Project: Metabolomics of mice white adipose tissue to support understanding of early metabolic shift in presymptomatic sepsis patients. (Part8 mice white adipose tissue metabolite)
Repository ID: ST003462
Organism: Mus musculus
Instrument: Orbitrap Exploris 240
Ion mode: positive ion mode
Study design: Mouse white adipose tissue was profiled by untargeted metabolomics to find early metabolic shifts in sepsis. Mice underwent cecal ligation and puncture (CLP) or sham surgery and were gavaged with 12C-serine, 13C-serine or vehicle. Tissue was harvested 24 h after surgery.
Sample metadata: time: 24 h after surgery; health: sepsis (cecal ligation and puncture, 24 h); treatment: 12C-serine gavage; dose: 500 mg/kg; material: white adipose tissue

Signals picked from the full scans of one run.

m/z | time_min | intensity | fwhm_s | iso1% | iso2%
154.123 | 11.06 | 6.4e4 | 7 | - | -
187.096 | 11.06 | 6.0e4 | 4 | - | -
678.338 | 11.07 | 4.5e5 | 110 | - | -
485.306 | 11.07 | 4.5e5 | 5 | - | -
89.085 | 11.07 | 8.6e4 | 51 | - | -
402.358 | 11.07 | 7.2e4 | 10 | - | -
479.371 | 11.07 | 6.3e4 | 9 | - | -
106.086 | 11.08 | 7.8e4 | 7 | - | -
230.183 | 11.08 | 6.6e4 | 4 | - | -
908.552 | 11.10 | 3.7e5 | 6 | 51 | -
496.385 | 11.10 | 1.8e5 | 7 | - | -
463.293 | 11.10 | 1.7e5 | 5 | - | -
167.034 | 11.10 | 9.5e4 | 8 | - | -
113.132 | 11.10 | 9.3e4 | 7 | - | -
518.812 | 11.10 | 8.6e4 | 15 | - | -
249.206 | 11.10 | 8.6e4 | 44 | - | -
446.801 | 11.10 | 7.7e4 | 45 | - | -
75.811 | 11.10 | 7.1e4 | 69 | - | -
440.267 | 11.10 | 5.7e4 | 5 | - | -
429.240 | 11.11 | 1.6e5 | 13 | - | -
708.456 | 11.11 | 1.5e5 | 4 | - | -
422.327 | 11.11 | 1.2e5 | 12 | - | -
452.358 | 11.11 | 1.1e5 | 10 | - | -
628.500 | 11.11 | 9.9e4 | 5 | - | -
496.340 | 11.11 | 9.0e4 | 4 | - | -
543.842 | 11.11 | 8.6e4 | 41 | - | -
440.869 | 11.11 | 6.9e4 | 5 | - | -
313.177 | 11.11 | 6.7e4 | 7 | - | -
257.247 | 11.11 | 6.6e4 | 9 | - | -
312.362 | 11.12 | 2.0e5 | 11 | - | -
672.490 | 11.12 | 1.4e5 | 5 | - | -
691.350 | 11.12 | 1.4e5 | 70 | - | -
352.321 | 11.12 | 1.0e5 | 5 | - | -
311.258 | 11.12 | 7.5e4 | 5 | - | -
415.211 | 11.12 | 7.5e4 | 15 | - | -
315.134 | 11.12 | 7.1e4 | 11 | - | -
471.796 | 11.12 | 6.9e4 | 5 | - | -
601.374 | 11.12 | 6.8e4 | 11 | - | -
358.368 | 11.13 | 2.1e5 | 5 | - | -
579.361 | 11.13 | 6.9e4 | 5 | - | -
190.988 | 11.13 | 6.6e4 | 3 | - | -
469.295 | 11.14 | 8.2e4 | 11 | - | -
113.096 | 11.14 | 7.3e4 | 5 | - | -
503.799 | 11.14 | 6.6e4 | 4 | - | -
864.526 | 11.15 | 4.4e5 | 5 | 57 | 18
71.086 | 11.15 | 2.8e5 | 15 | - | -
286.274 | 11.16 | 9.9e4 | 9 | - | -
746.562 | 11.17 | 9.2e4 | 11 | - | -
631.392 | 11.17 | 8.8e4 | 16 | - | -
565.854 | 11.17 | 7.7e4 | 20 | - | -
532.710 | 11.17 | 6.2e4 | 7 | - | -
820.500 | 11.18 | 4.1e5 | 6 | 55 | 19
292.285 | 11.18 | 3.6e5 | 5 | - | -
297.241 | 11.18 | 1.6e5 | 7 | - | -
679.341 | 11.18 | 9.9e4 | 70 | - | -
331.889 | 11.18 | 7.9e4 | 6 | - | -
213.185 | 11.18 | 7.4e4 | 72 | - | -
306.300 | 11.18 | 7.3e4 | 11 | - | -
407.337 | 11.19 | 1.4e5 | 5 | - | -
253.180 | 11.19 | 8.5e4 | 28 | - | -
533.341 | 11.19 | 7.0e4 | 9 | - | -
760.463 | 11.19 | 6.7e4 | 9 | - | -
67.054 | 11.19 | 6.5e4 | 12 | - | -
207.159 | 11.19 | 5.9e4 | 3 | - | -
659.287 | 11.21 | 3.2e5 | 5 | - | -
637.305 | 11.21 | 2.6e5 | 5 | - | -
675.261 | 11.21 | 1.8e5 | 4 | - | -
512.316 | 11.21 | 1.3e5 | 5 | - | -
684.297 | 11.21 | 1.2e5 | 103 | - | -
513.322 | 11.21 | 1.1e5 | 53 | - | -
700.263 | 11.21 | 1.1e5 | 104 | - | -
207.174 | 11.21 | 7.8e4 | 13 | - | -
337.272 | 11.21 | 7.2e4 | 11 | - | -
142.086 | 11.21 | 5.6e4 | 5 | - | -
776.473 | 11.22 | 4.4e5 | 6 | 54 | -
193.159 | 11.22 | 7.1e4 | 18 | - | -
225.185 | 11.22 | 6.9e4 | 28 | - | -
121.954 | 11.22 | 6.6e4 | 5 | - | -
343.296 | 11.22 | 6.6e4 | 20 | - | -
143.070 | 11.22 | 6.5e4 | 16 | - | -
477.301 | 11.23 | 9.4e4 | 12 | - | -
139.075 | 11.23 | 7.1e4 | 38 | - | -
540.411 | 11.24 | 2.0e5 | 6 | - | -
174.962 | 11.24 | 8.7e4 | 12 | - | -
125.032 | 11.24 | 8.0e4 | 20 | - | -
267.231 | 11.24 | 7.8e4 | 22 | - | -
295.263 | 11.24 | 6.9e4 | 5 | - | -
491.309 | 11.25 | 8.3e4 | 18 | - | -
495.224 | 11.25 | 8.0e4 | 48 | - | -
402.358 | 11.25 | 6.4e4 | 11 | - | -
732.447 | 11.26 | 4.2e5 | 6 | 50 | -
197.154 | 11.26 | 7.3e4 | 28 | - | -
470.350 | 11.27 | 9.4e4 | 13 | - | -
135.117 | 11.27 | 8.3e4 | 40 | - | -
177.956 | 11.27 | 7.9e4 | 18 | - | -
528.768 | 11.27 | 7.7e4 | 8 | - | -
127.075 | 11.27 | 7.6e4 | 8 | - | -
716.437 | 11.27 | 7.2e4 | 13 | - | -
97.101 | 11.27 | 6.0e4 | 7 | - | -
587.868 | 11.27 | 6.0e4 | 7 | - | -
269.248 | 11.28 | 3.8e5 | 7 | 22 | -
556.342 | 11.28 | 1.5e5 | 5 | - | -
115.039 | 11.28 | 1.2e5 | 15 | - | -
309.240 | 11.28 | 1.0e5 | 11 | - | -
244.227 | 11.28 | 5.7e4 | 11 | - | -
237.221 | 11.29 | 1.3e5 | 9 | - | -
315.253 | 11.29 | 1.2e5 | 9 | - | -
433.332 | 11.29 | 6.8e4 | 5 | - | -
135.102 | 11.29 | 6.4e4 | 10 | - | -
688.421 | 11.30 | 3.2e5 | 6 | 47 | -
280.263 | 11.30 | 2.2e5 | 5 | - | -
448.337 | 11.30 | 1.1e5 | 6 | - | -
144.066 | 11.30 | 7.5e4 | 21 | - | -
150.112 | 11.30 | 6.5e4 | 11 | - | -
257.247 | 11.30 | 6.4e4 | 13 | - | -
200.165 | 11.30 | 6.3e4 | 5 | - | -
538.539 | 11.30 | 6.3e4 | 5 | - | -
571.461 | 11.30 | 6.1e4 | 5 | - | -
121.954 | 11.30 | 6.0e4 | 4 | - | -
527.435 | 11.32 | 6.2e4 | 5 | - | -
114.055 | 11.32 | 6.1e4 | 5 | - | -
369.428 | 11.33 | 9.3e4 | 15 | - | -
478.368 | 11.33 | 7.9e4 | 9 | - | -
285.206 | 11.33 | 5.6e4 | 6 | - | -
644.395 | 11.34 | 2.8e5 | 6 | 43 | -
349.237 | 11.34 | 1.8e5 | 5 | - | -
600.368 | 11.34 | 1.6e5 | 6 | - | -
601.373 | 11.34 | 1.3e5 | 9 | - | -
665.460 | 11.34 | 1.2e5 | 188 | - | -
272.258 | 11.34 | 9.4e4 | 22 | - | -
85.101 | 11.34 | 8.9e4 | 111 | - | -
311.257 | 11.34 | 7.3e4 | 13 | - | -
183.174 | 11.34 | 7.0e4 | 9 | - | -
529.332 | 11.34 | 6.9e4 | 12 | - | -
426.324 | 11.35 | 1.6e5 | 9 | 45 | -
172.170 | 11.35 | 7.9e4 | 11 | - | -
89.085 | 11.35 | 7.9e4 | 26 | - | -
215.126 | 11.35 | 7.0e4 | 16 | - | -
207.138 | 11.35 | 6.1e4 | 5 | - | -
133.960 | 11.35 | 5.5e4 | 5 | - | -
404.311 | 11.36 | 1.2e5 | 7 | - | -
479.371 | 11.36 | 9.1e4 | 26 | - | -
834.614 | 11.36 | 8.8e4 | 5 | - | -
452.358 | 11.36 | 8.7e4 | 5 | - | -
187.096 | 11.36 | 6.3e4 | 12 | - | -
230.890 | 11.36 | 6.2e4 | 8 | - | -
104.071 | 11.36 | 5.7e4 | 3 | - | -
187.133 | 11.36 | 5.7e4 | 11 | - | -
131.070 | 11.37 | 8.5e4 | 45 | - | -
313.310 | 11.37 | 7.9e4 | 5 | - | -
190.988 | 11.37 | 7.6e4 | 15 | - | -
489.315 | 11.37 | 7.4e4 | 15 | - | -
181.987 | 11.37 | 6.9e4 | 14 | - | -
154.123 | 11.37 | 6.6e4 | 11 | - | -
196.126 | 11.37 | 6.2e4 | 11 | - | -
422.311 | 11.37 | 6.0e4 | 3 | - | -
183.138 | 11.38 | 8.7e4 | 101 | - | -
148.097 | 11.38 | 7.2e4 | 9 | - | -
237.185 | 11.38 | 6.9e4 | 7 | - | -
127.075 | 11.38 | 6.8e4 | 19 | - | -
206.988 | 11.38 | 6.5e4 | 6 | - | -
207.159 | 11.38 | 6.4e4 | 9 | - | -
632.277 | 11.38 | 6.0e4 | 9 | - | -
289.274 | 11.39 | 2.0e5 | 55 | - | -
790.588 | 11.39 | 1.5e5 | 8 | - | -
469.329 | 11.39 | 1.0e5 | 52 | - | -
477.802 | 11.39 | 5.7e4 | 14 | - | -
746.563 | 11.40 | 2.8e5 | 8 | 43 | -
804.488 | 11.40 | 1.1e5 | 7 | - | -
246.862 | 11.40 | 8.2e4 | 38 | - | -
253.142 | 11.40 | 8.1e4 | 53 | - | -
431.777 | 11.40 | 6.4e4 | 5 | - | -
88.022 | 11.41 | 6.7e4 | 25 | - | -
331.889 | 11.41 | 5.8e4 | 6 | - | -
111.055 | 11.41 | 5.2e4 | 4 | - | -
257.190 | 11.42 | 6.9e4 | 6 | - | -
702.536 | 11.44 | 4.1e5 | 9 | 48 | -
285.298 | 11.44 | 7.9e4 | 25 | - | -
142.123 | 11.44 | 6.1e4 | 11 | - | -
144.102 | 11.44 | 5.7e4 | 7 | - | -
354.270 | 11.45 | 9.8e4 | 130 | - | -
532.710 | 11.45 | 7.2e4 | 21 | - | -
115.039 | 11.46 | 1.3e5 | 17 | - | -
543.842 | 11.46 | 1.0e5 | 9 | - | -
521.829 | 11.46 | 9.3e4 | 10 | - | -
135.102 | 11.46 | 7.6e4 | 10 | - | -
619.527 | 11.47 | 8.3e4 | 138 | - | -
114.066 | 11.47 | 7.4e4 | 7 | - | -
113.096 | 11.47 | 7.3e4 | 7 | - | -
288.290 | 11.47 | 5.8e4 | 6 | - | -
658.510 | 11.48 | 5.3e5 | 9 | 39 | -
548.452 | 11.48 | 2.0e5 | 36 | 44 | -
193.122 | 11.48 | 9.4e4 | 89 | - | -
155.047 | 11.48 | 7.1e4 | 5 | - | -
320.921 | 11.48 | 6.8e4 | 7 | - | -
365.303 | 11.48 | 5.7e4 | 4 | - | -
245.051 | 11.48 | 5.7e4 | 9 | - | -
229.143 | 11.48 | 5.5e4 | 5 | - | -
513.415 | 11.49 | 1.7e5 | 22 | - | -
415.211 | 11.49 | 6.9e4 | 21 | - | -
